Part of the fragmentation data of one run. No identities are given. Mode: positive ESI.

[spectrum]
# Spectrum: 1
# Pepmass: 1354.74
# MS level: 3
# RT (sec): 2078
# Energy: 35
446.2941, 4; 561.4971, 9; 600.2430, 8; 629.4821, 4; 697.4011, 7; 794.5531, 10;
812.5710, 18; 837.1953, 6; 891.4784, 12; 909.5298, 36; 1006.4918, 91; 1063.5280, 32;
1160.5719, 100; 1239.6937, 18; 1257.6488, 27

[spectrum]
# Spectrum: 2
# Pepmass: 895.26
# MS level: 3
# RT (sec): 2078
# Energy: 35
480.3325, 14; 485.5498, 15; 624.0820, 100; 631.3907, 15; 685.6315, 22; 721.4103, 37;
735.5099, 25; 750.1016, 15; 784.0768, 43; 788.9001, 14; 798.1245, 86; 798.8096, 36;
818.3703, 20; 838.1708, 40; 846.7028, 92; 881.0278, 55; 881.6730, 82; 886.2421, 21

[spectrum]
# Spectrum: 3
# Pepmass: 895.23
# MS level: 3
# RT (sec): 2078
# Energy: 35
286.8253, 11; 414.4911, 15; 437.5733, 16; 462.3203, 11; 479.3792, 18; 624.2081, 47;
721.1463, 54; 784.4257, 24; 788.9018, 7; 797.9647, 88; 798.6068, 60; 811.1099, 9;
846.5206, 80; 847.1548, 44; 859.6642, 16; 871.9320, 10; 881.3286, 100; 886.3055, 32

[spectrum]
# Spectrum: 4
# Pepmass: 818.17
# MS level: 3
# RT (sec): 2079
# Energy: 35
340.4222, 7; 382.2683, 9; 479.3541, 16; 547.0485, 7; 587.4830, 10; 595.5828, 4;
624.1631, 8; 630.5607, 9; 640.3690, 6; 643.9141, 16; 644.6122, 39; 721.0522, 82;
755.8046, 26; 769.5587, 100; 770.2454, 15; 776.3477, 7; 804.2354, 35; 809.2573, 54

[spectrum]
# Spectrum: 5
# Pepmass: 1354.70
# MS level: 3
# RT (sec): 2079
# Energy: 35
464.2551, 6; 561.0487, 10; 697.7065, 8; 776.5787, 4; 794.5457, 29; 812.4873, 8;
863.4107, 5; 909.6979, 21; 988.7106, 7; 1006.5283, 79; 1027.4866, 8; 1063.6006, 28;
1160.6943, 100; 1239.6841, 20; 1257.9509, 10

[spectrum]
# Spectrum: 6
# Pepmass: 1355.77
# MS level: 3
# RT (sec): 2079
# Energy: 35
504.5262, 6; 561.3384, 11; 573.5089, 6; 613.4753, 9; 679.7080, 20; 794.5556, 15;
812.7094, 15; 813.6060, 21; 891.6138, 6; 892.4987, 7; 909.6234, 7; 910.4620, 41;
1007.5098, 100; 1028.4719, 8; 1064.7709, 16; 1161.0977, 61; 1161.7031, 85; 1258.8419, 20

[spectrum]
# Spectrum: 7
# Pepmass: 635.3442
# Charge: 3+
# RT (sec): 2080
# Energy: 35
367.2723, 10; 513.3918, 40; 545.8154, 25; 596.9562, 17; 597.6505, 29; 669.1086, 12;
672.6356, 39; 673.5744, 9; 721.2596, 43; 769.7165, 38; 818.3395, 41; 819.1268, 10;
859.7405, 28; 860.6826, 13; 868.7242, 13; 895.2734, 100; 896.1411, 32; 1853.1930, 42

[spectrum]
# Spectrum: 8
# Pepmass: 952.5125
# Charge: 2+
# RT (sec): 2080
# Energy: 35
367.2343, 12; 464.2832, 11; 550.3773, 62; 551.3940, 16; 561.4682, 21; 818.2484, 32;
868.6987, 33; 895.0631, 46; 895.8005, 49; 898.5826, 21; 917.2994, 13; 1343.7416, 43;
1344.7511, 36; 1354.6641, 100; 1355.7203, 87; 1356.7472, 30; 1440.8406, 18; 1441.8368, 14

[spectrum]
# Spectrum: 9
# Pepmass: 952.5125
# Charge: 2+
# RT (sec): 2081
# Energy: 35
550.4001, 57; 551.4185, 32; 561.3868, 20; 562.4532, 18; 770.0886, 20; 818.8531, 43;
869.3558, 41; 895.8201, 81; 917.7537, 15; 1343.7621, 19; 1344.8049, 45; 1345.8015, 31;
1354.7611, 50; 1355.7449, 100; 1356.7733, 80; 1357.7136, 31; 1441.8604, 26; 1442.8029, 13

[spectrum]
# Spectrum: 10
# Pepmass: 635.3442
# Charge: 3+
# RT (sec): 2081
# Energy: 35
464.4077, 9; 513.5805, 38; 545.7543, 20; 546.4606, 11; 578.1860, 11; 597.4623, 53;
669.2760, 15; 672.7444, 31; 721.3634, 36; 769.7441, 32; 770.6223, 16; 818.4315, 48;
819.2889, 10; 859.8448, 31; 860.5894, 16; 868.8625, 14; 895.4341, 100; 896.2047, 50

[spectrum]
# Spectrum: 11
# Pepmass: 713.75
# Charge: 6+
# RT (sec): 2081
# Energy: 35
520.2470, 13; 576.3702, 23; 632.2829, 11; 638.8476, 12; 680.7602, 9; 779.8536, 5;
794.9780, 7; 851.3068, 27; 863.7562, 5; 906.8787, 8; 907.6115, 12; 1797.9690, 9;
1943.5470, 5; 1957.5138, 25; 1966.8611, 16; 1974.9330, 100; 1990.0504, 8; 1994.6082, 6

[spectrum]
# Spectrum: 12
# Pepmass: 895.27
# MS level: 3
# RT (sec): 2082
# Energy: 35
479.3893, 15; 623.9404, 23; 647.6110, 12; 707.4524, 10; 721.2156, 38; 722.0418, 11;
750.1106, 14; 784.1046, 22; 794.5847, 19; 798.2403, 100; 837.5870, 19; 846.4736, 28;
847.1418, 51; 847.8838, 11; 878.3908, 14; 881.1260, 63; 881.8203, 11; 886.3422, 23

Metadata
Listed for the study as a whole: food metagenome, blank sample
MS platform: LTQ-FT (Thermo Fisher Scientific)
Run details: organism: food metagenome; food: Pork sausage Vienna
Title: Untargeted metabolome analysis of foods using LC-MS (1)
